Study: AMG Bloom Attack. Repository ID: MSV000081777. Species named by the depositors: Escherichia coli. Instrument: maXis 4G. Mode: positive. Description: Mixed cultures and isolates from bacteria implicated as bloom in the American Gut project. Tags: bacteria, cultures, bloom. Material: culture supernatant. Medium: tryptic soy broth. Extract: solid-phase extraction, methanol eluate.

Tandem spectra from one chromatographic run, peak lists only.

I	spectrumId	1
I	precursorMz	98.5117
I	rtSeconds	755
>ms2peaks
77.998(8)
79.002(3)
86.006(7)
87.004(56)
87.051(3)
87.124(2)
88.000(3)
88.022(2)
90.949(4)
93.007(2)
96.009(100)
97.010(4)
$$$$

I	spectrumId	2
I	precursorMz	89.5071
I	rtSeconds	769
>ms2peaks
77.997(7)
86.005(3)
87.004(100)
$$$$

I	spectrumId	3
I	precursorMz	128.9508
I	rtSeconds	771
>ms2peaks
82.058(8)
86.953(7)
88.967(10)
90.944(6)
92.033(8)
97.972(13)
98.959(6)
105.015(8)
108.958(11)
115.979(8)
118.933(9)
119.944(9)
128.950(100)
$$$$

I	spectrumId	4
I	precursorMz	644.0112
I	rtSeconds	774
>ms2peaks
236.042(17)
283.780(14)
335.873(15)
390.824(15)
430.170(14)
495.914(15)
512.513(14)
517.566(28)
549.409(19)
549.709(14)
562.746(15)
568.342(17)
575.335(16)
644.008(100)
$$$$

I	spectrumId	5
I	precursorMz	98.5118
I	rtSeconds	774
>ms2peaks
78.000(12)
87.003(87)
87.063(2)
87.072(3)
90.949(4)
95.976(2)
96.009(100)
$$$$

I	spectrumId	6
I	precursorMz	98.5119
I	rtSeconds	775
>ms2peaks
77.998(10)
79.995(3)
86.006(6)
87.004(71)
87.080(3)
96.008(100)
96.055(3)
$$$$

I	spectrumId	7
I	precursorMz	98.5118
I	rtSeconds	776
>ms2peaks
80.014(3)
80.974(2)
86.007(7)
87.005(87)
87.045(3)
89.942(2)
92.944(3)
95.015(3)
96.009(100)
97.011(4)
$$$$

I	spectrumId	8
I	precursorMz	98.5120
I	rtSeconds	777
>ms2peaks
78.002(5)
87.004(100)
88.005(4)
89.963(4)
90.947(2)
95.011(5)
96.009(86)
96.088(2)
96.120(3)
97.010(4)
$$$$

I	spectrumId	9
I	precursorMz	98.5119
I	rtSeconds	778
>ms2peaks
78.000(4)
86.009(10)
87.004(100)
90.948(11)
95.011(6)
96.009(91)
$$$$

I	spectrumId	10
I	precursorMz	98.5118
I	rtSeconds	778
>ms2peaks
84.959(4)
87.004(60)
87.028(4)
87.086(5)
89.931(4)
90.953(4)
95.011(4)
96.009(100)
$$$$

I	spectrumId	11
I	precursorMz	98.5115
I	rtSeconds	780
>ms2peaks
86.086(5)
87.004(100)
88.021(6)
88.952(5)
90.946(5)
95.970(6)
95.989(5)
96.009(62)
96.127(3)
$$$$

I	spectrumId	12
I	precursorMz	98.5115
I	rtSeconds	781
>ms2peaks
86.007(7)
87.003(100)
90.944(6)
95.011(9)
96.009(91)
96.124(6)
$$$$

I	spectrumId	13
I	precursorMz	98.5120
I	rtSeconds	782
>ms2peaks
77.999(13)
86.004(7)
87.005(96)
89.937(5)
91.970(7)
95.014(7)
96.009(100)
96.119(4)
97.010(11)
$$$$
